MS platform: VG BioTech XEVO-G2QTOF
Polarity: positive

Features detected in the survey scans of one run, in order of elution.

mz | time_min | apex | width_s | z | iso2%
110.023 | 13.48 | 1.2e2 | 7 | - | -
169.964 | 13.48 | 1.6e2 | 10 | - | -
89.941 | 13.48 | 1.4e2 | 5 | - | -
117.937 | 13.48 | 1.4e2 | 5 | - | -
107.951 | 13.49 | 3.0e2 | 4 | - | -
143.962 | 13.49 | 2.7e2 | 5 | - | -
186.979 | 13.49 | 2.2e2 | 7 | - | -
96.958 | 13.49 | 2.1e2 | 4 | - | -
117.934 | 13.50 | 3.3e2 | 10 | - | -
154.967 | 13.50 | 2.9e2 | 3 | - | -
154.965 | 13.50 | 2.8e2 | 8 | - | -
96.961 | 13.50 | 2.4e2 | 7 | - | -
145.954 | 13.53 | 2.4e2 | 13 | - | -
171.992 | 13.53 | 2.0e2 | 6 | - | -
117.930 | 13.53 | 1.8e2 | 8 | - | -
136.953 | 13.53 | 1.7e2 | 3 | - | -
275.894 | 13.53 | 1.6e2 | 3 | - | -
161.967 | 13.53 | 1.4e2 | 8 | - | -
96.964 | 13.53 | 1.4e2 | 5 | - | -
163.938 | 13.54 | 3.2e2 | 4 | - | -
276.901 | 13.54 | 1.2e2 | 3 | - | -
258.889 | 13.54 | 2.7e2 | 7 | 1 | -
164.947 | 13.54 | 1.2e2 | 3 | - | -
131.927 | 13.56 | 1.8e2 | 1 | - | -
112.957 | 13.56 | 1.5e2 | 2 | - | -
169.966 | 13.56 | 1.5e2 | 2 | - | -
164.943 | 13.56 | 1.1e2 | 2 | - | -
146.928 | 13.57 | 1.2e2 | 3 | - | -
182.960 | 13.57 | 2.9e2 | 1 | - | -
114.969 | 13.57 | 1.3e2 | 3 | - | -
143.955 | 13.58 | 3.7e2 | 3 | - | -
145.929 | 13.58 | 2.8e2 | 15 | - | -
156.968 | 13.59 | 1.7e2 | 10 | - | -
161.973 | 13.59 | 1.5e2 | 2 | - | -
154.989 | 13.59 | 1.4e2 | 3 | - | -
145.959 | 13.60 | 1.3e2 | 3 | - | -
125.964 | 13.60 | 1.2e2 | 3 | - | -
117.934 | 13.61 | 3.2e2 | 9 | - | -
202.955 | 13.62 | 1.3e2 | 3 | - | -
96.962 | 13.62 | 1.6e2 | 2 | - | -
117.932 | 13.63 | 2.8e2 | 5 | - | -
136.956 | 13.63 | 1.9e2 | 5 | - | -
161.971 | 13.63 | 1.8e2 | 2 | - | -
287.895 | 13.63 | 1.2e2 | 3 | - | -
258.885 | 13.64 | 1.8e2 | 6 | - | -
131.971 | 13.64 | 1.4e2 | 1 | - | -
145.951 | 13.64 | 1.3e2 | 4 | - | -
154.965 | 13.64 | 1.9e2 | 3 | - | -
187.959 | 13.64 | 1.7e2 | 4 | - | -
100.930 | 13.64 | 1.4e2 | 5 | - | -
184.961 | 13.64 | 1.4e2 | 3 | - | -
145.954 | 13.65 | 1.7e2 | 10 | - | -
160.969 | 13.65 | 1.6e2 | 4 | - | -
149.933 | 13.65 | 1.2e2 | 3 | - | -
287.884 | 13.65 | 1.1e2 | 5 | - | -
146.938 | 13.69 | 2.9e2 | 7 | - | -
235.876 | 13.69 | 1.3e2 | 3 | - | -
169.967 | 13.69 | 1.1e2 | 3 | - | -
187.965 | 13.70 | 1.7e2 | 4 | - | -
258.880 | 13.70 | 1.2e2 | 2 | - | -
164.946 | 13.71 | 2.5e2 | 5 | - | -
145.959 | 13.71 | 1.7e2 | 1 | - | -
156.964 | 13.72 | 1.6e2 | 3 | - | -
112.955 | 13.72 | 1.3e2 | 2 | - | -
154.967 | 13.73 | 1.6e2 | 2 | - | -
258.886 | 13.73 | 1.6e2 | 5 | - | -
143.956 | 13.73 | 3.9e2 | 2 | - | -
202.947 | 13.74 | 1.4e2 | 2 | - | -
164.950 | 13.74 | 1.6e2 | 3 | - | -
154.970 | 13.75 | 1.9e2 | 9 | - | -
161.971 | 13.76 | 1.5e2 | 5 | - | -
154.992 | 13.76 | 1.4e2 | 3 | - | -
97.968 | 13.77 | 3.6e2 | 7 | - | -
172.977 | 13.79 | 1.6e2 | 2 | - | -
149.933 | 13.79 | 1.2e2 | 5 | - | -
186.982 | 13.81 | 1.5e2 | 8 | - | -
154.970 | 13.81 | 1.4e2 | 3 | - | -
241.884 | 13.81 | 1.3e2 | 6 | - | -
171.992 | 13.81 | 1.2e2 | 4 | - | -
145.953 | 13.83 | 1.9e2 | 4 | - | -
263.867 | 13.84 | 1.2e2 | 4 | - | -
187.962 | 13.84 | 2.0e2 | 7 | - | -
140.996 | 13.85 | 1.6e2 | 1 | - | -
153.130 | 13.86 | 1.6e2 | 5 | - | -
182.958 | 13.87 | 1.2e2 | 2 | - | -
117.933 | 13.87 | 2.0e2 | 3 | - | -
145.955 | 13.88 | 1.7e2 | 4 | - | -
100.934 | 13.88 | 1.3e2 | 3 | - | -
96.960 | 13.88 | 1.7e2 | 2 | - | -
143.958 | 13.89 | 4.0e2 | 8 | - | -
126.953 | 13.89 | 1.2e2 | 3 | - | -
241.882 | 13.90 | 1.3e2 | 3 | - | -
145.928 | 13.91 | 1.4e2 | 3 | - | -
156.965 | 13.91 | 2.3e2 | 4 | - | -
131.930 | 13.91 | 1.2e2 | 3 | - | -
263.868 | 13.91 | 1.2e2 | 2 | - | -
156.969 | 13.92 | 1.3e2 | 7 | - | -
100.930 | 13.93 | 1.3e2 | 5 | - | -
133.951 | 13.94 | 1.2e2 | 3 | - | -
145.930 | 13.95 | 2.4e2 | 3 | - | -
116.947 | 13.95 | 1.3e2 | 4 | - | -
147.934 | 13.95 | 1.2e2 | 9 | - | -
184.988 | 13.95 | 2.6e2 | 3 | 1 | -
164.947 | 13.95 | 2.2e2 | 8 | - | -
241.880 | 13.95 | 1.3e2 | 3 | - | -
202.950 | 13.96 | 1.3e2 | 5 | - | -
145.952 | 13.99 | 1.8e2 | 3 | - | -
246.865 | 13.99 | 1.2e2 | 4 | - | -
116.951 | 13.99 | 1.2e2 | 3 | - | -
153.127 | 13.99 | 1.2e2 | 5 | - | -
258.885 | 14.00 | 1.5e2 | 4 | - | -
136.953 | 14.00 | 3.7e2 | 14 | - | -
145.955 | 14.02 | 2.0e2 | 2 | - | -
164.947 | 14.03 | 2.0e2 | 7 | - | -
154.967 | 14.03 | 1.5e2 | 2 | - | -
142.960 | 14.04 | 3.6e2 | 8 | - | -
184.986 | 14.04 | 2.8e2 | 4 | - | -
96.959 | 14.04 | 1.3e2 | 3 | - | -
186.980 | 14.05 | 1.6e2 | 3 | - | -
100.932 | 14.05 | 1.6e2 | 10 | - | -
133.950 | 14.05 | 1.3e2 | 2 | - | -
136.951 | 14.05 | 2.9e2 | 9 | - | -
136.954 | 14.06 | 3.4e2 | 8 | - | -
182.959 | 14.06 | 2.1e2 | 6 | - | -
171.990 | 14.06 | 1.3e2 | 3 | - | -
223.064 | 14.07 | 1.6e2 | 4 | - | -
107.950 | 14.07 | 2.4e2 | 9 | - | -
96.962 | 14.08 | 1.8e2 | 1 | - | -
161.972 | 14.08 | 1.2e2 | 6 | - | -
145.927 | 14.09 | 3.1e2 | 8 | - | -
156.966 | 14.09 | 1.8e2 | 4 | - | -
128.969 | 14.10 | 1.2e2 | 2 | - | -
107.950 | 14.11 | 2.7e2 | 5 | - | -
128.947 | 14.11 | 2.6e2 | 3 | - | -
187.958 | 14.11 | 1.3e2 | 5 | - | -
184.983 | 14.11 | 1.7e2 | 4 | - | -
171.993 | 14.11 | 1.4e2 | 3 | - | -
146.940 | 14.14 | 2.0e2 | 2 | - | -
258.884 | 14.16 | 1.4e2 | 11 | - | -
171.993 | 14.17 | 1.4e2 | 3 | - | -
154.989 | 14.17 | 1.4e2 | 5 | - | -
96.961 | 14.17 | 2.3e2 | 4 | - | -
142.958 | 14.18 | 2.7e2 | 2 | - | -
146.936 | 14.18 | 2.9e2 | 4 | - | -
147.929 | 14.18 | 1.3e2 | 2 | - | -
142.962 | 14.21 | 3.2e2 | 10 | - | -
131.932 | 14.21 | 1.4e2 | 2 | - | -
187.959 | 14.21 | 1.3e2 | 3 | - | -
161.966 | 14.21 | 1.4e2 | 4 | - | -
235.868 | 14.21 | 1.2e2 | 4 | - | -
100.934 | 14.22 | 1.4e2 | 2 | - | -
169.978 | 14.22 | 1.3e2 | 2 | - | -
133.949 | 14.23 | 1.1e2 | 4 | - | -
136.955 | 14.24 | 2.1e2 | 3 | - | -
149.932 | 14.24 | 1.2e2 | 5 | - | -
182.962 | 14.24 | 2.1e2 | 4 | - | -
223.066 | 14.24 | 1.6e2 | 2 | - | -
131.968 | 14.25 | 1.2e2 | 1 | - | -
187.962 | 14.26 | 1.5e2 | 4 | - | -
136.949 | 14.26 | 2.1e2 | 5 | - | -
146.934 | 14.27 | 2.5e2 | 3 | - | -
164.946 | 14.27 | 1.4e2 | 5 | - | -
171.996 | 14.30 | 1.5e2 | 4 | - | -
184.980 | 14.30 | 1.3e2 | 5 | - | -
145.927 | 14.31 | 3.5e2 | 6 | - | -
182.965 | 14.31 | 1.6e2 | 3 | - | -
96.964 | 14.31 | 1.3e2 | 4 | - | -
143.963 | 14.31 | 1.8e2 | 5 | - | -
107.951 | 14.32 | 2.5e2 | 4 | - | -
275.885 | 14.33 | 1.4e2 | 3 | - | -
156.966 | 14.34 | 1.8e2 | 3 | - | -
182.960 | 14.34 | 1.6e2 | 3 | - | -
147.929 | 14.34 | 1.5e2 | 3 | - | -
89.942 | 14.35 | 1.3e2 | 4 | - | -
171.991 | 14.35 | 1.2e2 | 3 | - | -
107.948 | 14.36 | 2.4e2 | 4 | - | -
145.955 | 14.37 | 1.9e2 | 6 | - | -
172.978 | 14.37 | 1.9e2 | 2 | - | -
161.972 | 14.37 | 1.5e2 | 7 | - | -
113.967 | 14.38 | 3.6e2 | 3 | - | -
164.949 | 14.39 | 1.6e2 | 2 | - | -
154.967 | 14.40 | 1.5e2 | 2 | - | -
117.934 | 14.41 | 3.4e2 | 14 | - | -
136.953 | 14.41 | 1.6e2 | 6 | - | -
187.958 | 14.41 | 1.2e2 | 3 | - | -
182.958 | 14.45 | 1.5e2 | 7 | - | -
146.944 | 14.45 | 1.2e2 | 6 | - | -
171.993 | 14.46 | 1.4e2 | 6 | - | -
142.961 | 14.46 | 3.0e2 | 6 | - | -
159.971 | 14.47 | 2.6e2 | 2 | - | -
107.952 | 14.47 | 2.2e2 | 4 | - | -
143.961 | 14.48 | 2.5e2 | 3 | - | -
139.962 | 14.48 | 3.3e2 | 2 | - | -
169.977 | 14.49 | 1.2e2 | 3 | - | -
154.965 | 14.49 | 1.1e2 | 1 | - | -
182.980 | 14.49 | 2.1e2 | 2 | - | -
143.957 | 14.50 | 3.0e2 | 2 | - | -
145.928 | 14.51 | 2.0e2 | 6 | - | -
154.965 | 14.52 | 1.6e2 | 2 | - | -
146.938 | 14.52 | 2.4e2 | 4 | - | -
